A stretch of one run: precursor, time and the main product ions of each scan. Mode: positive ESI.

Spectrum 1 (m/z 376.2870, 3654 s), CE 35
115.0223(62) 122.0317(88)
123.0459(90) 148.9000(43)
155.0083(44) 157.1764(49)
167.1304(55) 169.0803(244)
192.8303(88) 217.1073(72)
219.0580(56) 220.0323(68)
262.0863(49) 266.9752(46)
289.2608(84) 293.0194(123)
298.9251(226) 300.7052(71)
306.2236(46) 313.0424(142)
314.0441(81) 318.0684(71)
323.3183(67) 327.0972(277)
330.1285(242) 331.1368(59)
331.8573(84) 334.2910(75)
336.2821(68) 341.0621(424)
358.2726(975) 359.2422(999)
367.2210(43)

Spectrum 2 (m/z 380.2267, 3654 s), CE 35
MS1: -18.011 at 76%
145.9283(43) 147.1015(110)
160.2070(146) 235.0649(44)
241.2180(58) 242.2122(66)
245.2167(102) 296.2994(58)
302.3060(101) 318.2940(63)
324.1019(43) 336.0482(128)
338.8186(248) 353.2744(48)
362.2045(999) 363.0623(87)
365.3959(48) 369.0327(136)

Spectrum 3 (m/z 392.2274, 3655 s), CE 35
148.9816(999) 150.0782(355)
155.1564(43) 166.9605(227)
168.0031(167) 170.9751(83)
261.1709(142) 279.0798(80)
279.9666(234) 332.3636(66)
343.2878(58) 346.9563(51)
356.0538(46) 356.9486(101)
373.8785(80) 375.2886(44)

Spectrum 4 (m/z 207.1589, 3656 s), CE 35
89.0084(179) 133.0301(500)
145.0336(288) 151.0128(999)
189.0354(104)

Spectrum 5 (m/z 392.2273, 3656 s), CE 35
125.0502(50) 130.8950(65)
148.9989(999) 150.0809(502)
153.0272(103) 165.1349(42)
166.9544(245) 168.0490(92)
170.9616(58) 179.1504(117)
193.2157(52) 260.8496(144)
279.0076(142) 279.9848(372)
312.8699(71) 329.3292(54)
338.3196(49) 350.0742(51)
357.2450(73) 374.2671(399)
375.1602(117)

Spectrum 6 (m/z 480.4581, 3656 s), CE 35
172.1304(71) 176.9603(104)
177.9173(71) 182.8962(128)
221.2781(123) 257.0081(82)
272.8514(198) 286.1474(63)
293.1270(72) 334.2280(69)
335.2285(163) 349.2371(131)
387.2688(67) 399.0727(262)
401.3127(60) 404.9007(73)
407.6843(81) 420.4488(224)
421.1597(148) 422.1204(141)
423.2211(190) 427.0364(77)
428.9906(92) 431.3016(86)
434.3283(401) 435.9496(76)
438.9610(301) 439.9555(108)
444.5271(112) 445.3792(210)
448.9531(99) 450.8843(100)
462.2774(999) 463.4105(545)
464.0524(221) 470.7193(137)

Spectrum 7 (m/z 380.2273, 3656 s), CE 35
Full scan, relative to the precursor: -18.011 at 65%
113.1270(115) 139.0213(123)
178.1393(99) 233.1776(51)
251.2453(65) 268.2540(66)
293.2556(69) 322.2702(63)
323.7493(49) 330.8126(47)
334.2993(56) 336.8041(113)
339.9755(76) 344.2249(81)
348.2689(47) 349.1062(61)
362.2123(999) 363.1389(431)
366.9496(51) 370.8480(75)

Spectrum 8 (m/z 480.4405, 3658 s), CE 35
149.0126(438) 155.1346(250)
191.0834(79) 221.0371(169)
248.9520(184) 251.1770(207)
255.2714(185) 268.1887(94)
279.1506(86) 295.2802(79)
307.1385(303) 309.0707(320)
317.2802(290) 322.3847(160)
335.3579(147) 336.3624(146)
340.2740(108) 358.2130(124)
378.8095(119) 386.3898(126)
387.4384(138) 393.1013(138)
394.2271(101) 395.2061(147)
403.2025(213) 410.2391(150)
416.3134(118) 421.3158(572)
422.9807(118) 424.7862(192)
434.4184(245) 444.4189(139)
445.2652(198) 448.2875(236)
462.1937(547) 463.0667(999)

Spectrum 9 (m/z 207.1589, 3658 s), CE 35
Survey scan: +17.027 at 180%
88.9925(205) 132.9975(544)
145.0525(300) 150.9872(999)
189.1534(97)

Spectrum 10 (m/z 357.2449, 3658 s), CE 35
268.8948(48) 315.9267(41)
321.1927(93) 339.2865(999)

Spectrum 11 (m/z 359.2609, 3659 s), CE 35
109.1003(42) 122.9964(64)
217.1438(44) 257.2190(67)
295.2392(125) 313.1121(44)
323.3152(364) 341.2646(999)

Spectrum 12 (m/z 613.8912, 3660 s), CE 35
180.9901(100) 194.1674(196)
209.1409(112) 241.2253(115)
248.9959(207) 255.0263(231)
269.1291(278) 293.0847(147)
309.3655(100) 329.2701(396)
352.1865(253) 353.8335(353)
383.0815(148) 409.3551(265)
425.9971(350) 430.9355(289)
439.4168(172) 440.8903(174)
447.2935(242) 454.3846(136)
483.4674(159) 500.8296(294)
509.0908(858) 511.3792(290)
533.7367(256) 539.4516(999)
553.2795(300) 554.4749(379)
555.4286(160) 566.2352(537)
572.8511(317) 577.2531(127)
578.2548(461) 594.3425(427)
595.1739(520) 595.8387(219)

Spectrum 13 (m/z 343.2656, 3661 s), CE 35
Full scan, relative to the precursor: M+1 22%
325.2257(999)

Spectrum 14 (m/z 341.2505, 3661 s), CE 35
135.1635(41) 305.1540(47)
323.2324(999)

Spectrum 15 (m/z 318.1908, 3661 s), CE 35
95.0489(49) 97.1101(41)
137.1044(53) 157.0120(52)
168.9694(81) 183.1542(43)
195.0899(70) 207.0274(53)
240.9463(99) 242.7937(47)
255.2816(85) 262.3000(53)
269.0179(106) 272.6956(69)
273.3350(48) 276.8815(54)
283.0967(164) 286.8483(41)
300.0794(250) 300.9397(999)
308.2355(59)

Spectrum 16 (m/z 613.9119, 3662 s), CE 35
223.1996(134) 226.1638(122)
261.2883(204) 295.1325(260)
313.2151(122) 323.2057(225)
325.0473(540) 348.0802(228)
355.2834(215) 361.0351(122)
379.3597(402) 383.3681(169)
407.2561(146) 409.4827(590)
415.4443(122) 431.3091(157)
441.3832(203) 464.9186(296)
467.3377(146) 468.0253(181)
483.4397(204) 497.8483(413)
539.5516(98) 540.1788(169)
551.3067(112) 553.5661(999)
556.4472(111) 564.1301(297)
570.2105(168) 576.8526(237)
595.0893(627) 596.3105(508)

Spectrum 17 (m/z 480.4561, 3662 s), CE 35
163.0919(56) 164.8765(110)
174.9810(63) 250.9593(91)
259.1073(180) 268.1917(46)
281.0930(87) 287.2773(46)
292.6879(66) 293.9547(42)
296.2367(106) 309.0988(53)
334.9961(43) 341.2144(148)
353.2660(133) 368.6656(43)
375.4604(185) 377.2506(114)
386.7950(52) 391.2569(80)
393.0543(149) 403.2827(224)
406.2127(46) 410.9633(70)
418.3640(56) 419.9774(129)
421.0665(67) 423.0834(429)
434.3290(82) 445.2960(178)
447.0864(53) 456.8174(119)
459.2680(111) 462.3526(999)
463.1935(318) 464.1447(53)

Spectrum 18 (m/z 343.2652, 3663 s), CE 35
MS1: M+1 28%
325.2336(999)

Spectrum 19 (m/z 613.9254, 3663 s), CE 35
221.2701(198) 242.9323(233)
268.2399(163) 277.1458(231)
281.2713(109) 293.3036(109)
300.0863(225) 306.9742(102)
309.2120(505) 351.3063(101)
357.1015(154) 363.0577(146)
384.0193(453) 395.1955(145)
407.3585(110) 411.2709(127)
437.3768(109) 439.1522(282)
451.7321(355) 469.3087(119)
470.4740(189) 481.0863(119)
482.4907(343) 484.2849(92)
488.3032(249) 493.0075(330)
498.5165(179) 503.5500(335)
553.7088(94) 555.2488(876)
560.6325(179) 567.3197(154)
571.1142(127) 577.5372(257)
595.8500(999) 597.3703(118)

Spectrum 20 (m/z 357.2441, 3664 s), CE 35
245.1899(47) 321.3745(103)
339.2315(999)

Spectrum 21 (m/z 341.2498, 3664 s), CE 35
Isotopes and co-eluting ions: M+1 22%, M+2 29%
305.1948(60) 323.2516(999)

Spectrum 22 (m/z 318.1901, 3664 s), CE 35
99.0131(94) 112.9372(44)
153.0371(77) 155.1436(57)
168.9660(164) 183.0464(61)
202.8560(57) 209.2295(41)
227.2358(42) 240.8231(82)
267.1456(52) 268.9759(170)
272.0404(46) 273.0076(88)
276.8530(48) 282.1166(70)
283.0478(320) 287.0968(182)
300.2932(679) 301.1355(999)

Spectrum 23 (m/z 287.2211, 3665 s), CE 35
119.0534(76) 124.9036(70)
147.0812(64) 154.8718(108)
161.0279(115) 172.9149(44)
175.0206(335) 188.9465(53)
203.1259(42) 213.2201(111)
214.8224(44) 224.8474(161)
226.9719(56) 245.0935(54)
251.2354(199) 255.2386(453)
259.9830(79) 269.2403(999)
270.0744(149) 270.9006(72)
272.8002(93) 278.1344(55)

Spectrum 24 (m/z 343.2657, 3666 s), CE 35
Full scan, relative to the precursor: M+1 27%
307.1696(60) 325.2504(999)

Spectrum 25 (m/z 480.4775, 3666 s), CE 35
165.1161(119) 181.0309(171)
225.0967(89) 234.1242(110)
237.0640(89) 265.1475(54)
292.1265(67) 309.0837(141)
317.0814(94) 321.3989(150)
346.1469(75) 353.1273(50)
367.1757(50) 380.1916(80)
383.3897(97) 399.4622(71)
403.4669(185) 407.3745(71)
413.0009(88) 416.3178(123)
420.3345(112) 421.1347(319)
423.3625(165) 426.9520(89)
434.1224(54) 435.0930(305)
439.0264(89) 444.4624(175)
445.2492(134) 445.9369(97)
452.3915(102) 457.2610(180)
461.8681(306) 462.6522(999)
463.4384(84) 464.4369(97)

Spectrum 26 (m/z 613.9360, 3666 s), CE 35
238.9041(201) 253.8809(128)
270.1871(252) 293.2723(380)
322.8750(200) 327.2745(139)
330.6523(233) 353.0069(202)
379.4311(502) 381.1029(160)
392.9375(158) 402.2945(999)
411.1292(149) 436.1087(149)
441.1905(282) 451.1172(129)
455.3543(772) 477.2891(191)
524.5805(211) 526.3728(271)
535.4011(150) 550.5739(139)
553.3713(486) 554.9248(503)
563.1419(499) 567.8939(180)
570.5692(151) 572.4415(170)
585.1686(264) 595.2921(685)

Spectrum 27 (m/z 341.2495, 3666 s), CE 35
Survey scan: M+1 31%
247.1979(48) 323.1860(999)

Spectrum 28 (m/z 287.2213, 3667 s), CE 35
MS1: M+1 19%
123.1400(45) 149.1306(97)
174.9605(228) 186.9362(164)
189.0319(162) 213.1147(49)
222.9773(57) 224.9486(73)
227.2203(63) 231.2201(42)
241.0583(112) 251.1505(79)
255.1667(523) 269.2524(999)
270.2651(68)

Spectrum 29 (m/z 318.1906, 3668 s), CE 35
96.8990(44) 99.0281(57)
156.8907(125) 168.8614(72)
240.9326(96) 272.2441(47)
274.2172(42) 282.9270(216)
287.0734(69) 300.1514(544)
300.9859(999)

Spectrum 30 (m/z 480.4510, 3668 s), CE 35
142.8379(65) 169.0752(119)
180.7923(71) 217.1982(65)
221.0723(52) 233.1450(55)
244.8643(121) 283.0427(49)
292.9762(75) 299.2843(45)
306.1065(55) 308.0447(116)
337.1302(49) 339.3572(92)
347.2565(85) 355.2462(99)
375.0312(89) 377.3637(73)
381.1848(62) 392.4004(88)
405.2262(68) 406.1432(56)
410.9737(173) 422.2022(273)
423.3315(119) 424.2802(55)
426.8839(125) 430.2498(75)
434.1161(80) 436.8619(158)
441.0839(92) 444.8405(299)
449.4124(76) 462.2798(999)
463.3387(628) 471.5590(160)

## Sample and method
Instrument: LTQ-FT (Thermo Fisher Scientific)
This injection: blank injection
Data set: LC-MS analysis of parsley
